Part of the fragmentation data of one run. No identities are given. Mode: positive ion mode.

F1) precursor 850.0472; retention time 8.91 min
Intense [above 30% of base peak]: [245.9365	807.9968	809.0049	850.0480]
Moderate [10-30%]: [212.9157	227.9274	543.9587]
Faint [below 10%]: [124.0921	523.9414	675.9925]

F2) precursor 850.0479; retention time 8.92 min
Intense [above 30% of base peak]: [807.9984]
Moderate [10-30%]: [342.7739	563.9644	675.9947	809.0050]
Faint [below 10%]: [175.9854	227.9233	228.9071	248.9182	431.9458]

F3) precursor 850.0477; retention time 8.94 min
Intense [above 30% of base peak]: [808.0035	808.9983]
Moderate [10-30%]: [245.9371	246.9234	675.9873	850.0356]
Faint [below 10%]: [82.9394	319.9298	655.9780	807.8804]

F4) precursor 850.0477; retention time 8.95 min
Intense [above 30% of base peak]: [808.0040]
Moderate [10-30%]: [245.9410	675.9830	808.9985]
Faint [below 10%]: [227.9264	246.9198	344.7764	693.9916	810.0099	850.0411]

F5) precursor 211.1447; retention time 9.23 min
Intense [above 30% of base peak]: [211.1454]
Moderate [10-30%]: [85.0658	86.0956]
Faint [below 10%]: [98.0616	125.0867	138.1339	152.1078	183.1509	193.0128	195.0838]

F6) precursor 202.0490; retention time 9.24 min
Intense [above 30% of base peak]: [202.0473]
Moderate [10-30%]: [162.0348]
Faint [below 10%]: [132.1017	145.0245	146.0631	155.9633	162.0727	179.0040	186.0914	187.9650]

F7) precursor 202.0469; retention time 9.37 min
Intense [above 30% of base peak]: [202.0486]
Moderate [10-30%]: [116.9716	132.1025	142.1623	172.9650]
Faint [below 10%]: [87.0289	127.0522	129.0875	144.0787	160.9529]

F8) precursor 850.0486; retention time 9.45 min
Intense [above 30% of base peak]: [807.9980]
Moderate [10-30%]: [212.9124	808.9935	850.0458]
Faint [below 10%]: [227.9257	245.9395	248.9195	299.9313	318.9290	675.9826]

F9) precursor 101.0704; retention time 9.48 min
Intense [above 30% of base peak]: [101.0703]
Faint [below 10%]: [89.0024]

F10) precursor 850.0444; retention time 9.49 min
Intense [above 30% of base peak]: [808.0059]
Moderate [10-30%]: [228.9132	245.9386	675.9734	808.9717]
Faint [below 10%]: [227.9227	337.1467	339.9416	349.2372	564.0030]

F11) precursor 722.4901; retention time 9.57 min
Intense [above 30% of base peak]: [439.2020	495.2684	663.4523	685.4371]
Moderate [10-30%]: [327.0770	383.1352	496.2699	607.3925	664.4614	686.4377]

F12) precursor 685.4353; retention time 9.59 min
Intense [above 30% of base peak]: [685.4353]
Moderate [10-30%]: [429.0988]
Faint [below 10%]: [225.0469	239.0946	295.0974	299.0524	355.0714	371.0890	430.0919	431.0852]

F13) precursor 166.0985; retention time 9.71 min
Intense [above 30% of base peak]: [124.0900	166.0986]
Moderate [10-30%]: [85.0370	121.0250	125.0803	148.0867	149.0821]
Faint [below 10%]: [83.0625	84.0420	98.0640]

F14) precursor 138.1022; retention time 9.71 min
Intense [above 30% of base peak]: [138.1050]
Moderate [10-30%]: [97.0763]
Faint [below 10%]: [110.0669	120.0898	121.0342]

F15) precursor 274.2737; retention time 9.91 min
Intense [above 30% of base peak]: [274.2758]
Moderate [10-30%]: [256.2578]
Faint [below 10%]: [81.0704	88.0754	175.0972	191.1166	200.9971	202.1140	232.0985	249.9605]

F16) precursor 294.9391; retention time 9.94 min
Intense [above 30% of base peak]: [90.9764	158.9676]
Moderate [10-30%]: [123.0843	160.9144	165.1581	212.9330	226.9492	229.1032	233.1274	234.1068]

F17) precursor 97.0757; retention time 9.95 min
Intense [above 30% of base peak]: [97.0759]
Faint [below 10%]: [96.0685	97.0394]

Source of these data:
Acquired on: maXis
Run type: blank
Method: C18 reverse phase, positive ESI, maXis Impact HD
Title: HMP cultures full set
